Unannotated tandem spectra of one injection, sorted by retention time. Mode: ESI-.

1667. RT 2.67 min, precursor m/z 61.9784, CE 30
61.987 100

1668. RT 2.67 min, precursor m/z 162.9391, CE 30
61.987 100
116.920 15

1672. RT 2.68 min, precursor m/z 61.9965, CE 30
61.987 100

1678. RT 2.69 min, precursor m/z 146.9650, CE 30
61.987 100
87.896 1
136.056 1

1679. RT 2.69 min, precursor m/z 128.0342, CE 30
91.450 2
128.034 100

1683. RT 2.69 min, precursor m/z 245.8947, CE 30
61.987 100
63.991 1
153.907 2
199.901 41
245.895 42

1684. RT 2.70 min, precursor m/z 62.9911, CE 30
62.984 100
62.991 30

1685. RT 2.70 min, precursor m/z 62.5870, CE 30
61.987 100
62.984 3
62.991 1

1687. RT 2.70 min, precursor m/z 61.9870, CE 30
61.987 100

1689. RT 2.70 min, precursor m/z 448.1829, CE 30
61.987 100

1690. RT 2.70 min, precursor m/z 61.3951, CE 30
61.392 41
61.396 100
61.723 16
61.854 84

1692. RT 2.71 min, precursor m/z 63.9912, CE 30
63.991 100

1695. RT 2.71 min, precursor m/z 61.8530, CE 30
61.987 100

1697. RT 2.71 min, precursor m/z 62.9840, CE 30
62.984 100
62.991 30

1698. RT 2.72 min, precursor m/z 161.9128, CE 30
61.987 8
115.920 100
115.944 1
161.913 29

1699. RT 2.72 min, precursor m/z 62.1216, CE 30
61.987 100

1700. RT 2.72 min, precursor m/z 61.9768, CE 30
61.987 100

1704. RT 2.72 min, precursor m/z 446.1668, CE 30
61.987 100

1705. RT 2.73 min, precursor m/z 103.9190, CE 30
68.060 1
74.023 1
103.919 100

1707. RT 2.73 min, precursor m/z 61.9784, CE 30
61.987 100

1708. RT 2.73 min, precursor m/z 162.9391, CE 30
61.987 100
116.920 15

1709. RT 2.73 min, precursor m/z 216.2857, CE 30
61.987 70
124.890 80
158.842 57
188.895 100

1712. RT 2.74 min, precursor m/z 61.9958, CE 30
61.987 100

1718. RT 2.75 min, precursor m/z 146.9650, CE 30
61.987 100
146.964 1

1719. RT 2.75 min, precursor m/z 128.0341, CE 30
81.184 2
82.029 3
93.174 2
108.698 2
113.760 2
128.034 100

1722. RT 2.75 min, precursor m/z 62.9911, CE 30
62.984 100
62.991 30

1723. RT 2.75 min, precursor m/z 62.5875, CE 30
61.987 100
62.984 3
62.991 1

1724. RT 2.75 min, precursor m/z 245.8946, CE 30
61.987 100
63.991 2
153.908 2
199.901 41
245.895 39

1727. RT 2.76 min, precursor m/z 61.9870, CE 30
61.987 100

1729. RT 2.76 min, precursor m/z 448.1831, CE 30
61.987 100

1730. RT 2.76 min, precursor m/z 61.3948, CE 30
61.395 100
61.419 11
61.580 26
61.590 12
61.850 12
61.854 90

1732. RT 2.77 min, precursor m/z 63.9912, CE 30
63.991 100

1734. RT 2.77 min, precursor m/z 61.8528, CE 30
61.987 100

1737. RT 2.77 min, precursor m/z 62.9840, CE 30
62.984 100
62.991 31

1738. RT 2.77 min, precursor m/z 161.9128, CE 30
61.987 6
115.920 100
115.945 1
161.913 26

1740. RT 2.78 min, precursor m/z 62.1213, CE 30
61.987 100

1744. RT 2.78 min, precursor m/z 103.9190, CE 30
74.023 1
103.919 100

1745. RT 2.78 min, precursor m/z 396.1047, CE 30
61.987 100
311.170 1

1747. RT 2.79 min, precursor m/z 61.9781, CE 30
61.987 100

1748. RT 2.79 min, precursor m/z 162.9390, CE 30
61.987 100
116.920 13

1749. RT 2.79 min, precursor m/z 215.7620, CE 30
63.667 96
69.154 92
72.178 82
170.354 94
182.697 100
212.585 88

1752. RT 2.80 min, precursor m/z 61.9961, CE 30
61.987 100

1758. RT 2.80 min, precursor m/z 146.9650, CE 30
50.110 1
61.987 100

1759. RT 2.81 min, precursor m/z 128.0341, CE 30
71.039 2
80.573 2
128.034 100

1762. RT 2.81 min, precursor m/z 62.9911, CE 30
62.984 100
62.991 31

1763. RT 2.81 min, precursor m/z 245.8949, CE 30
61.987 100
63.991 2
153.908 2
199.901 40
245.895 42

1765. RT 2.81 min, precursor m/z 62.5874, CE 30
61.987 100
62.984 3
62.991 1

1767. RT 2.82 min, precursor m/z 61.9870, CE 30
61.987 100

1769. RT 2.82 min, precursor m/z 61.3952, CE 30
61.394 100
61.398 35
61.590 22
61.724 15
61.854 45

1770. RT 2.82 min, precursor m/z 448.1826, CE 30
61.987 100

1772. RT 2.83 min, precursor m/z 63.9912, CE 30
63.991 100

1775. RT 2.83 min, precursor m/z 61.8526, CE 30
61.987 100

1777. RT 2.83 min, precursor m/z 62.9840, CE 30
62.984 100
62.991 31

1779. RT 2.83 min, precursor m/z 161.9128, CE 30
61.987 7
115.920 100
161.913 29

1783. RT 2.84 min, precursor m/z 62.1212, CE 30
61.987 100

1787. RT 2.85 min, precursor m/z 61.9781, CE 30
61.987 100

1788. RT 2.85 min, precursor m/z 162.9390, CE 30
61.987 100
116.920 13

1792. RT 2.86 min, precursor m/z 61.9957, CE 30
61.987 100

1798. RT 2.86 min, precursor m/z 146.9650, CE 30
61.987 100

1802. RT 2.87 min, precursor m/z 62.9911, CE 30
62.984 100
62.991 31

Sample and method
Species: Arabidopsis thaliana
Instrument: Thermo Q Exactive HF hybrid Orbitrap
Material: plant tissue
Method: HILIC amide, negative mode
Title: Arabidopsis Nit1 knockout metabolomics
